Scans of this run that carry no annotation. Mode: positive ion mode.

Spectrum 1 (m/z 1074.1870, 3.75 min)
183.1495 41
189.1201 10
211.1456 30
240.0977 10
284.0901 9
286.1767 100
287.1778 20
385.2415 23
644.0260 9
979.4608 9

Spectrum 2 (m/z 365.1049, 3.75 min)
124.9956 9
149.1073 9
177.0090 10
227.9380 9
249.1070 9
267.1652 9
275.1522 10
278.9504 9
296.8859 18
365.1044 100

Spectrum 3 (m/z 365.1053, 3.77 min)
170.9602 20
176.0054 14
204.9676 12
262.9194 13
275.1537 21
317.9980 12
337.2094 14
339.2220 16
342.2300 13
365.1031 100

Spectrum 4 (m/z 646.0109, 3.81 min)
162.9648 12
184.0789 13
383.7003 12
416.3265 12
471.1082 12
493.9130 11
502.4717 12
511.9312 12
531.4448 11
644.0093 100

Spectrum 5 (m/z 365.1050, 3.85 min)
123.0829 12
127.1108 14
152.1384 15
173.0956 19
246.1151 28
264.9767 14
305.0864 25
322.2127 14
347.3706 13
365.1045 100

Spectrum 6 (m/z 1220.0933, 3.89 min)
183.1450 31
286.1750 100
286.2384 16
287.1785 22
342.1917 14
365.1060 21
464.3711 17
863.8154 15
1077.9734 14
1209.1166 15

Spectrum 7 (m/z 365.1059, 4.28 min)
128.0229 26
145.1027 12
176.0159 12
198.9392 14
217.9606 12
248.9401 14
269.0660 14
326.8857 12
337.2040 26
365.1038 100

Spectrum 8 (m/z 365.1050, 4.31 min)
93.0703 15
152.9549 15
186.0095 15
257.1349 17
283.8556 14
319.1918 18
322.8764 14
336.3954 14
341.2350 15
365.1049 100

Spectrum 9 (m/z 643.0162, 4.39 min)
110.0705 37
115.0827 46
217.1300 32
226.1139 75
245.1293 58
328.1612 59
354.4343 31
392.8265 33
478.2889 30
507.2172 100

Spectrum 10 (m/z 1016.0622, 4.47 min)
101.0686 37
110.0714 56
143.1171 61
169.1342 71
197.1282 64
205.1202 39
325.1876 100
326.1931 38
396.2214 65
448.2269 44

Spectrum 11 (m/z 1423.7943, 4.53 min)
110.0691 28
183.1497 100
211.1430 40
213.1615 38
214.1592 29
226.1185 47
310.2129 70
354.1736 50
423.2985 23
1423.7867 25

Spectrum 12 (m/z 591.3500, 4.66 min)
117.0722 7
191.0812 6
233.1364 17
234.1326 7
278.1899 100
279.1917 22
279.2305 8
311.2039 6
431.2708 7
485.7957 6

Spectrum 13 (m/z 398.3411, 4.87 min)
212.1818 9
233.9312 9
239.9376 8
241.9370 9
267.1068 9
274.9608 10
290.9053 9
359.8684 9
362.1892 8
398.3403 100

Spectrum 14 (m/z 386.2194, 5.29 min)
183.0702 52
201.0797 94
202.0802 11
219.0906 80
237.1002 100
238.1085 16
240.0626 10
255.1105 10
258.0782 16
327.1844 11

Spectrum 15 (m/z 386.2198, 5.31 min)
130.1097 11
158.9699 12
183.0694 65
188.0622 13
201.0793 73
219.0907 48
237.1018 100
284.9822 11
299.9182 11
363.2077 24

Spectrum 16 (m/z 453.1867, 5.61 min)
84.0845 14
265.0478 14
265.1282 34
308.0104 14
335.8671 14
337.9140 15
345.2285 15
365.9480 17
384.0693 14
453.1886 100

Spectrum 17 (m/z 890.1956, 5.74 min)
110.0716 7
169.1305 5
183.1486 8
198.1227 5
211.1450 9
226.1182 14
269.1719 100
270.1761 16
644.0095 50
645.0148 9

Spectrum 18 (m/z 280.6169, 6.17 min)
88.0389 12
118.9219 33
136.9311 100
154.9416 54
172.9523 31
190.9614 14
192.9589 41
210.9689 13
228.9790 20
230.9956 13

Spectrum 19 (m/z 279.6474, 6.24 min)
104.1080 36
112.9890 31
124.9990 79
136.9300 65
162.9478 41
172.9523 39
180.9572 39
184.0736 100
198.9677 32
240.0999 49

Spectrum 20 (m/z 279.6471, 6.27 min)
118.9194 66
124.9998 62
136.9319 100
154.9432 49
172.9503 31
181.0256 33
184.0738 60
192.9552 51
210.9673 34
247.1214 31

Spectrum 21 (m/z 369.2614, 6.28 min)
136.9272 20
154.9453 20
228.9817 21
240.1020 16
265.1319 23
295.0426 16
337.1974 16
339.2180 23
367.2412 43
369.2599 100

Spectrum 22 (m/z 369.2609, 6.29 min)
109.1007 15
140.9219 20
172.9519 20
192.9547 14
194.0850 15
211.0988 16
265.1332 18
320.1935 20
367.2446 32
369.2597 100

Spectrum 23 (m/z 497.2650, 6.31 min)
192.9573 8
195.0030 15
337.2735 40
377.2616 11
439.2209 17
455.1894 10
457.2306 100
458.2295 17
473.1938 35
474.1981 11

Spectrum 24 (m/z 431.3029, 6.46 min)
112.0278 100
131.0013 28
149.0116 24
203.1116 49
223.0490 47
257.1413 10
275.1520 32
294.1935 15
331.1792 23
349.1874 19

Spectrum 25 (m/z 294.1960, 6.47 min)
112.0280 47
112.9909 16
131.0015 90
149.0123 55
167.0243 15
223.0499 39
239.1310 36
257.1417 52
275.1521 100
276.1571 15

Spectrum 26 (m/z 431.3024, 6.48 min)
112.0275 100
131.0007 32
149.0121 24
203.1121 63
223.0495 61
257.1418 15
275.1520 51
294.1957 15
331.1816 22
349.1878 21

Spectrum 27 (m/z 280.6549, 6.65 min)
118.9201 16
136.9312 100
154.9439 53
172.9528 41
178.0780 14
190.9641 24
192.9575 27
210.9681 37
228.9768 16
255.1270 15

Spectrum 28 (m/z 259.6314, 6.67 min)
118.9200 36
136.9318 100
154.9417 65
172.9519 44
178.9378 17
184.0996 21
210.9731 19
216.9387 15
234.9463 15
252.9527 14

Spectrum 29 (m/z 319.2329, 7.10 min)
105.0719 7
119.0884 7
147.0900 7
239.1374 46
240.1401 11
257.1480 68
275.1607 100
276.1649 16
293.1732 23
319.2332 79

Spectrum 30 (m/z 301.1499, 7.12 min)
136.9334 74
239.1378 44
253.0815 44
257.1523 58
275.1613 97
276.1622 25
279.0634 25
293.1701 28
297.0703 39
301.1483 100

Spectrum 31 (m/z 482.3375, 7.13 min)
98.9874 6
239.1389 30
257.1493 45
258.1498 6
275.1601 66
276.1649 12
293.1709 16
310.3187 22
341.3136 100
342.3172 31

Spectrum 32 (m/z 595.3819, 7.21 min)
185.0819 4
289.1831 4
291.1668 4
293.2078 6
295.1649 6
301.1400 32
302.1382 9
319.2263 50
320.2261 8
595.3807 100

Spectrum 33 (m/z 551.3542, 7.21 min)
112.0292 2
155.0668 4
171.0603 2
184.0727 9
249.9205 2
301.1378 4
325.2346 3
399.2829 2
465.2546 4
551.3542 100

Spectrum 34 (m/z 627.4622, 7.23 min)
112.0247 10
217.1214 17
223.0432 5
322.2168 17
322.7186 11
323.2202 3
325.2265 100
326.2285 18
327.2318 2
359.1995 3

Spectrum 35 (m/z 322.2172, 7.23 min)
112.0249 56
121.0287 15
130.9971 76
149.0084 53
167.0190 15
223.0421 52
267.1548 41
285.1667 53
286.1676 23
303.1750 100

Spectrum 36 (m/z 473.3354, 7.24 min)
112.0247 100
121.0294 14
130.9977 27
149.0078 16
217.1209 67
223.0432 64
285.1640 23
303.1753 33
322.2169 31
359.1995 21

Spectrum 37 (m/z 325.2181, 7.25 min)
112.0201 49
130.9960 89
134.9859 34
149.0068 47
223.0372 37
285.1564 48
286.1649 47
303.1677 100
304.1703 37
325.2142 35

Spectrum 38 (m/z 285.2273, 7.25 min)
81.0648 40
89.0540 20
95.0798 58
97.0940 24
109.0955 25
121.0930 21
123.1146 20
229.2033 42
247.2119 22
285.2245 100

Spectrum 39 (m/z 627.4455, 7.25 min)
112.0213 11
217.1155 14
223.0371 4
322.2082 13
322.7097 7
323.2123 2
325.2173 100
326.2202 17
327.2215 2
359.1904 2

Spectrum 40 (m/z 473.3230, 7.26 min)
112.0212 100
130.9937 31
149.0035 19
217.1156 51
223.0363 59
285.1565 15
303.1659 24
322.2065 28
359.1900 20
377.1981 10

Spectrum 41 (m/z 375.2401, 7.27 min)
93.0677 19
109.0973 13
126.0210 12
130.9972 13
149.0061 11
159.1068 12
162.0341 12
223.0364 16
303.1773 16
375.2383 100

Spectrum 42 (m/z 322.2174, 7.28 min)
112.0249 65
112.9864 31
121.0308 33
130.9974 100
149.0077 76
167.0176 23
223.0405 77
267.1552 49
285.1651 91
303.1757 76

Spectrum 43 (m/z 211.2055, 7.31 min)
82.9815 26
84.9607 15
98.9742 22
112.9909 39
113.9957 15
120.0818 29
131.0011 100
139.0093 18
149.0133 61
167.0216 32

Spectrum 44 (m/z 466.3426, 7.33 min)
155.0148 16
207.0788 13
294.3240 100
295.3264 24
305.2300 10
312.3338 27
343.2423 17
463.3192 18
464.3141 15
466.3416 13

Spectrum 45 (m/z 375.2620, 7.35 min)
102.9717 10
112.0346 11
238.1469 12
245.0836 11
245.1957 11
267.1733 11
285.1806 13
303.1843 13
373.2315 20
375.2610 100

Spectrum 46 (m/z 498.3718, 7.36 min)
131.0054 99
149.0173 60
196.1168 89
217.1340 46
223.0537 87
285.1812 82
303.1949 100
317.1880 78
347.2422 66
347.7434 42

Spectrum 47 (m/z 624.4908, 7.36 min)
217.1340 9
322.2360 23
322.7374 8
323.2355 3
323.2646 7
325.2449 100
326.2478 11
359.2204 3
540.0212 4
622.0475 26

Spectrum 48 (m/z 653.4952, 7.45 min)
321.2406 7
322.2425 6
323.2135 4
323.2540 15
325.2347 100
326.2382 22
327.2293 13
328.2354 4
351.2512 86
352.2530 23

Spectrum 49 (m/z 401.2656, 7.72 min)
130.9989 20
131.0854 32
143.0847 26
145.0994 28
161.1322 34
171.1111 30
175.1443 22
237.1807 20
246.2137 26
401.2651 100

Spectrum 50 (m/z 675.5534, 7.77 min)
125.0019 4
184.0769 100
185.0789 5
186.0830 2
319.2332 3
319.2653 2
321.2443 11
322.2484 4
377.2730 10
378.2735 2

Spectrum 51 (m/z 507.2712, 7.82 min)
133.1041 11
149.0056 9
197.1191 7
215.1138 7
326.2110 8
337.2030 20
359.1863 8
369.3361 9
461.3696 8
507.2707 100

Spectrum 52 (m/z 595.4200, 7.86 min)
301.2100 13
302.2126 4
315.1968 5
317.1883 100
318.1913 23
319.1945 3
321.2480 2
335.1981 94
336.2027 23
337.2023 6

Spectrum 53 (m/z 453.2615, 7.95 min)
99.9771 12
135.0536 13
199.0011 15
245.0702 13
249.9457 14
317.1771 18
344.1585 12
385.1659 14
419.2033 13
453.2576 100

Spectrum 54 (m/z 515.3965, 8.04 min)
112.0272 100
131.0015 24
223.0494 59
231.1443 98
295.1949 17
313.2041 21
331.2149 28
350.2565 40
350.7598 27
387.2402 32

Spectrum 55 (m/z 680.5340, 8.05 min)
112.0279 8
121.0326 2
223.0479 3
231.1436 14
350.2576 16
350.7597 7
351.2508 12
352.2550 2
353.2669 100
354.2696 10

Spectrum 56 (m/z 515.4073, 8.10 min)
112.0307 78
121.0359 34
131.0043 27
223.0549 58
231.1491 100
313.2117 44
331.2233 58
350.2658 45
350.7673 30
387.2492 35

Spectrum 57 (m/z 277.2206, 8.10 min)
96.0903 11
106.9320 14
107.0533 14
121.0285 24
128.9590 11
147.0813 11
149.0275 100
191.0905 13
196.0639 10
257.0825 10

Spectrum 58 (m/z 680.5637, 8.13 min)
112.0328 2
231.1536 4
305.2591 1
350.2729 13
350.7749 6
351.2665 14
352.2698 2
353.2825 100
354.2846 9
387.2590 1

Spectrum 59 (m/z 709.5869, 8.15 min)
305.2582 3
351.2635 17
352.2654 4
353.2807 100
354.2834 22
363.2788 6
363.7822 3
379.2977 88
380.2997 22
381.3029 4

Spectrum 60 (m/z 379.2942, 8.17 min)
112.0278 23
116.0275 14
125.0018 20
131.0064 14
149.0187 14
159.0826 14
321.2178 32
322.2333 14
339.2242 18
379.2939 100

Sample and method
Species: Homo sapiens
Acquired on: maXis
Preparation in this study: Breast milk extracted with different solvents; C18 reversed-phase UHPLC, Bruker maXis Impact, positive mode LC-MS/MS.
Method: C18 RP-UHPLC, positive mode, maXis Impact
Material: breast milk
Dataset: Breast Milk metabolomics - Solvent Screen
